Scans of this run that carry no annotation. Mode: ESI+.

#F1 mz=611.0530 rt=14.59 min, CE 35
No.        Ion m/z    Height
1          89.060     84
2          133.086    100
3          239.243    69
4          282.279    90
5          336.859    66
6          516.526    70
7          565.567    85

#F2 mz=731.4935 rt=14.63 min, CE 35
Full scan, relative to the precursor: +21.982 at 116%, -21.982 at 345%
No.        Ion m/z    Height
1          89.060     100
2          117.020    40
3          133.086    43
4          138.954    38
5          158.048    41
6          184.074    39
7          218.232    38
8          278.878    36
9          447.141    42
10         498.867    37
11         731.502    66

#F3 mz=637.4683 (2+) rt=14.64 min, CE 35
No.        Ion m/z    Height
1          164.232    12
2          173.455    24
3          173.464    100
4          191.214    12
5          191.827    12
6          209.445    12
7          231.966    13
8          233.485    12
9          248.279    11
10         298.766    14
11         299.061    18
12         301.982    12
13         575.283    12
14         633.729    12
15         639.391    13
16         639.555    19
17         710.815    14
18         712.639    13

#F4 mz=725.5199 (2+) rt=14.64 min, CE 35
No.        Ion m/z    Height
1          133.086    13
2          143.652    5
3          150.534    6
4          150.829    5
5          160.562    5
6          173.463    100
7          261.879    6
8          271.500    8
9          320.005    6
10         475.332    7

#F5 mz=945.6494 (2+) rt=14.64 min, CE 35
No.        Ion m/z    Height
1          150.049    6
2          173.458    100
3          173.468    23
4          176.858    7
5          177.112    12
6          221.531    6
7          264.202    7
8          300.063    7
9          328.597    8
10         359.344    8
11         486.971    7
12         912.013    8
13         1206.506   8
14         1529.087   8

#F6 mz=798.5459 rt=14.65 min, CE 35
No.        Ion m/z    Height
1          89.059     76
2          99.924     50
3          104.858    51
4          107.090    48
5          163.152    71
6          198.108    74
7          200.129    74
8          202.195    97
9          244.279    81
10         308.231    100
11         415.215    99
12         434.723    80
13         436.202    93

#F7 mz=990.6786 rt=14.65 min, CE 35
No.        Ion m/z    Height
1          117.883    63
2          124.146    60
3          127.862    60
4          139.818    62
5          145.040    68
6          166.172    75
7          194.023    74
8          201.250    88
9          202.192    73
10         279.338    86
11         339.888    81
12         379.425    87
13         382.933    92
14         485.717    90
15         537.927    94
16         593.069    98
17         779.973    92
18         783.155    100

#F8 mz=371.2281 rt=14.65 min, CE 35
No.        Ion m/z    Height
1          89.060     31
2          91.057     30
3          92.883     29
4          101.059    91
5          111.044    46
6          129.054    100
7          147.065    43
8          268.263    86
9          280.971    31

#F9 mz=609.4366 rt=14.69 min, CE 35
No.        Ion m/z    Height
1          89.060     100
2          93.104     54
3          133.086    80
4          250.725    50
5          337.980    58
6          362.282    65
7          454.110    61
8          472.038    59
9          520.462    60
10         535.276    64

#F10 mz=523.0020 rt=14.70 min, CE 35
No.        Ion m/z    Height
1          89.060     100
2          105.926    29
3          133.086    43
4          266.987    27
5          295.049    28
6          304.742    31
7          368.838    32
8          486.293    36

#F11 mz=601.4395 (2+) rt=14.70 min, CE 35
No.        Ion m/z    Height
1          113.639    10
2          114.470    10
3          132.935    12
4          133.086    73
5          160.352    15
6          173.458    100
7          177.112    23
8          190.194    15
9          205.025    14
10         221.138    29
11         240.667    14
12         247.403    18
13         367.302    15
14         417.258    26
15         580.577    19
16         603.572    18
17         607.310    17

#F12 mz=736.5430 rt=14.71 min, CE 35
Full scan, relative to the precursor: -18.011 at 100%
No.        Ion m/z    Height
1          97.887     63
2          109.915    64
3          115.840    52
4          120.912    57
5          140.001    99
6          168.914    77
7          197.188    76
8          233.236    86
9          315.742    88
10         360.999    91
11         405.255    98
12         511.116    90
13         608.243    95
14         640.042    100

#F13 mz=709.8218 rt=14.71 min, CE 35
No.        Ion m/z    Height
1          89.060     27
2          133.087    17
3          177.113    11
4          327.080    10
5          328.085    12
6          383.144    25
7          384.145    15
8          394.277    10
9          404.677    9
10         439.207    27
11         440.210    46
12         495.270    47
13         496.273    85
14         551.328    10
15         552.336    44
16         608.399    49
17         663.452    9
18         664.463    100

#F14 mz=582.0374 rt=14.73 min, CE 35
No.        Ion m/z    Height
1          79.893     31
2          89.060     100
3          117.933    30
4          133.086    40
5          282.278    29
6          283.263    54
7          286.797    27
8          364.770    29
9          364.795    28
10         365.096    37

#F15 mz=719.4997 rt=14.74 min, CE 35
No.        Ion m/z    Height
1          89.060     79
2          133.086    94
3          193.183    79
4          222.762    100
5          301.807    76
6          399.419    90

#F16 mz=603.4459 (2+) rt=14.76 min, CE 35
No.        Ion m/z    Height
1          111.613    5
2          145.379    5
3          173.458    100
4          173.468    14
5          183.998    6
6          185.294    7
7          190.688    5
8          210.560    6
9          267.307    6
10         267.917    6
11         389.357    7
12         603.454    8
13         622.733    7

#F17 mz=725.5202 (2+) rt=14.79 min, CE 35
No.        Ion m/z    Height
1          133.086    38
2          134.089    8
3          140.287    5
4          144.356    5
5          147.219    6
6          148.342    6
7          173.463    100
8          175.245    6
9          177.112    25
10         185.072    5
11         189.973    6
12         199.125    6
13         247.199    6
14         656.497    8
15         781.545    7
16         894.146    7
17         1184.330   8

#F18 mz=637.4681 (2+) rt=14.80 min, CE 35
No.        Ion m/z    Height
1          123.784    8
2          133.086    10
3          153.897    9
4          173.463    100
5          176.229    10
6          183.813    11
7          185.970    8
8          196.475    10
9          299.061    16
10         343.103    13
11         391.007    11
12         520.141    12
13         700.809    11
14         955.158    14
15         1101.815   12
16         1110.550   11
17         1111.405   13
18         1181.030   11

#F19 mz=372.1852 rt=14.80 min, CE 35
No.        Ion m/z    Height
1          89.060     15
2          106.065    15
3          133.086    14
4          207.974    7
5          222.117    9
6          282.881    8
7          284.316    9
8          327.201    9
9          372.185    100

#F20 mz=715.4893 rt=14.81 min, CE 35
No.        Ion m/z    Height
1          137.849    81
2          155.856    67
3          180.139    100
4          188.816    74
5          218.784    71
6          469.882    85
7          480.887    88
8          533.653    80
9          604.876    85

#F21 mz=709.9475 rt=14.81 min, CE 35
No.        Ion m/z    Height
1          89.060     28
2          112.041    11
3          133.087    31
4          311.965    11
5          328.084    14
6          383.144    23
7          384.147    29
8          439.206    33
9          440.208    27
10         488.370    11
11         495.270    47
12         496.273    89
13         551.332    14
14         552.336    40
15         594.497    12
16         608.399    69
17         664.462    100
18         665.466    18

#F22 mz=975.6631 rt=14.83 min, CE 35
No.        Ion m/z    Height
1          108.093    53
2          129.123    50
3          234.936    78
4          258.027    76
5          365.790    87
6          559.147    92
7          698.488    100
8          831.226    85

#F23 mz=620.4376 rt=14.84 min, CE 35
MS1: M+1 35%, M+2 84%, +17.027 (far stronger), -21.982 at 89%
No.        Ion m/z    Height
1          89.060     100
2          133.085    69
3          147.079    36
4          227.201    38
5          277.215    41
6          289.706    32
7          319.968    32
8          603.411    83
9          620.440    95

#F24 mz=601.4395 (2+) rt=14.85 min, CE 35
No.        Ion m/z    Height
1          112.093    7
2          114.329    7
3          133.085    51
4          161.803    10
5          173.456    100
6          173.466    84
7          178.116    11
8          183.304    10
9          192.122    10
10         199.087    11
11         207.656    13
12         213.202    12
13         350.510    11
14         417.260    15
15         463.960    13
16         955.104    15
17         1036.085   14
18         1159.107   13

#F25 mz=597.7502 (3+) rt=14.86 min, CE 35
No.        Ion m/z    Height
1          150.267    6
2          173.460    100
3          177.104    9
4          177.112    27
5          192.245    8
6          221.138    11
7          223.261    8
8          227.463    9
9          241.216    18
10         286.514    8
11         300.650    8
12         310.913    9
13         334.996    8
14         371.227    10
15         621.424    9

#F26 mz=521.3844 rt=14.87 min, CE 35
No.        Ion m/z    Height
1          89.059     100
2          105.070    51
3          133.086    89
4          168.147    43
5          252.845    58
6          310.846    46
7          469.012    49
8          470.300    55
9          489.388    66
10         504.311    72

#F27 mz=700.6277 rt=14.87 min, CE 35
No.        Ion m/z    Height
1          87.044     48
2          89.060     98
3          105.001    86
4          115.022    28
5          126.101    29
6          133.087    91
7          143.017    100
8          147.826    24
9          161.028    33
10         293.354    27
11         461.887    25
12         495.802    26
13         616.788    27
14         663.553    24

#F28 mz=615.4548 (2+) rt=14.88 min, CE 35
No.        Ion m/z    Height
1          133.086    30
2          158.583    11
3          170.877    11
4          173.457    100
5          173.466    53
6          173.478    14
7          173.500    11
8          192.709    11
9          243.020    11
10         260.589    13
11         385.380    13
12         407.270    14
13         489.797    15
14         617.409    34
15         617.582    23
16         887.653    14
17         956.785    14
18         1072.542   17

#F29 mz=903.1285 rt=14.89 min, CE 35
No.        Ion m/z    Height
1          95.085     5
2          109.101    4
3          150.977    2
4          151.121    3
5          151.136    2
6          162.891    3
7          169.079    3
8          324.900    3
9          340.031    4
10         373.170    3
11         556.124    4
12         601.519    8
13         602.521    8
14         603.533    100
15         604.539    5
16         605.548    11
17         704.040    4
18         708.795    4

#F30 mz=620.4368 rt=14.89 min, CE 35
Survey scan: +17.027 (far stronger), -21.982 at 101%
No.        Ion m/z    Height
1          85.910     18
2          87.044     19
3          89.060     65
4          89.970     18
5          133.086    52
6          166.088    19
7          177.112    24
8          227.200    32
9          233.190    24
10         270.155    21
11         277.216    40
12         302.356    20
13         340.804    20
14         397.926    17
15         479.965    22
16         550.154    22
17         603.410    65
18         620.440    100

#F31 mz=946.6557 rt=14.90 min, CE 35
No.        Ion m/z    Height
1          104.926    51
2          113.953    48
3          121.046    60
4          144.149    59
5          288.135    78
6          473.863    78
7          647.540    80
8          760.278    100

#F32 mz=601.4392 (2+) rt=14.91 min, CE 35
No.        Ion m/z    Height
1          126.793    9
2          128.007    9
3          133.086    54
4          150.929    10
5          153.316    9
6          172.622    10
7          173.455    27
8          173.464    100
9          177.112    13
10         182.643    11
11         204.949    14
12         218.016    12
13         255.320    11
14         416.256    13
15         572.583    13
16         647.739    12
17         798.116    11
18         1199.882   12

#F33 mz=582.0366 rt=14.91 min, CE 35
No.        Ion m/z    Height
1          89.060     77
2          90.860     65
3          222.052    62
4          282.279    100
5          325.143    65

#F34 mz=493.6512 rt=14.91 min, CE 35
No.        Ion m/z    Height
1          89.060     100
2          115.081    41
3          143.189    41
4          239.064    42
5          328.979    47
6          464.547    49
7          485.199    51

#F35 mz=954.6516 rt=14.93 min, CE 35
No.        Ion m/z    Height
1          101.046    54
2          207.007    77
3          740.113    100

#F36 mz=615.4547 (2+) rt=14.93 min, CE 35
No.        Ion m/z    Height
1          119.180    6
2          133.086    13
3          139.981    6
4          162.817    7
5          172.825    6
6          173.462    100
7          177.112    8
8          192.042    8
9          213.789    8
10         226.447    8
11         233.738    8
12         277.530    9
13         617.408    34
14         617.461    8
15         617.573    11
16         679.515    11
17         997.513    11
18         1077.172   9

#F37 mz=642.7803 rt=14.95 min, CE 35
No.        Ion m/z    Height
1          87.044     31
2          89.060     100
3          133.086    79
4          177.112    33
5          220.995    27
6          241.216    31
7          550.249    25

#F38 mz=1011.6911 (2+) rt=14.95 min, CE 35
No.        Ion m/z    Height
1          173.456    100
2          173.467    74
3          206.692    12
4          347.959    12
5          366.319    10
6          395.234    10
7          413.474    10
8          694.138    12
9          774.431    13
10         1123.166   13
11         1230.775   13

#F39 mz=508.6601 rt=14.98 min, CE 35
No.        Ion m/z    Height
1          71.085     58
2          80.948     32
3          89.060     100
4          133.086    70
5          239.149    34
6          449.196    35
7          491.431    43

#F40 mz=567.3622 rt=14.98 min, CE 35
No.        Ion m/z    Height
1          89.060     100
2          130.885    51
3          133.086    67
4          166.985    45
5          175.104    41
6          207.872    43
7          270.114    46
8          297.927    43
9          311.807    46
10         434.135    52
11         457.761    64
12         546.192    46

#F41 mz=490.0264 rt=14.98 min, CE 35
No.        Ion m/z    Height
1          89.059     75
2          91.057     50
3          167.055    49
4          182.119    53
5          239.096    43
6          285.010    99
7          339.907    45
8          355.071    100

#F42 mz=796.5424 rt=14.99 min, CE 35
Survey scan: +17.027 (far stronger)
No.        Ion m/z    Height
1          110.125    19
2          121.905    22
3          127.910    27
4          137.104    25
5          227.200    69
6          262.017    32
7          263.937    35
8          292.346    39
9          349.325    38
10         523.474    100
11         551.506    46
12         702.387    35
13         731.014    40

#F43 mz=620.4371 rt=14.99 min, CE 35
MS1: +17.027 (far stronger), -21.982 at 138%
No.        Ion m/z    Height
1          89.060     100
2          104.928    28
3          121.065    41
4          133.086    84
5          227.200    54
6          233.190    32
7          241.182    28
8          277.215    32
9          318.704    27
10         482.147    28
11         603.410    83
12         620.440    75

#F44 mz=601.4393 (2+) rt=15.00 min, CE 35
No.        Ion m/z    Height
1          110.693    11
2          115.460    11
3          133.086    79
4          134.089    23
5          136.008    13
6          137.729    14
7          153.782    18
8          173.455    62
9          173.465    100
10         177.112    39
11         246.764    17
12         250.166    20
13         291.269    18
14         331.555    19
15         565.566    20
16         689.846    21
17         1032.906   24

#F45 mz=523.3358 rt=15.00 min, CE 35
No.        Ion m/z    Height
1          77.029     61
2          79.889     58
3          79.892     50
4          89.060     100
5          123.893    55
6          127.891    64
7          133.085    63
8          177.126    60
9          232.078    51
10         265.281    54
11         278.134    55
12         281.223    61
13         323.752    56
14         339.735    54
15         445.331    62

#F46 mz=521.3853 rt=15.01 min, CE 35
No.        Ion m/z    Height
1          89.060     100
2          105.070    90
3          185.898    62
4          270.257    67
5          274.751    51
6          275.078    64
7          370.459    71
8          378.742    59
9          405.298    62
10         429.988    70
11         432.455    52

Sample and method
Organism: Homo sapiens
MS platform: Obitrap ID-X Tribrid
Sample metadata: clinical group: deceased body donor; method: reversed-phase C18, positive ESI, lipidomics; material: tibial bone; time: 2-10 days (fresh, pre-placement); decomposition stage: Fresh
Project: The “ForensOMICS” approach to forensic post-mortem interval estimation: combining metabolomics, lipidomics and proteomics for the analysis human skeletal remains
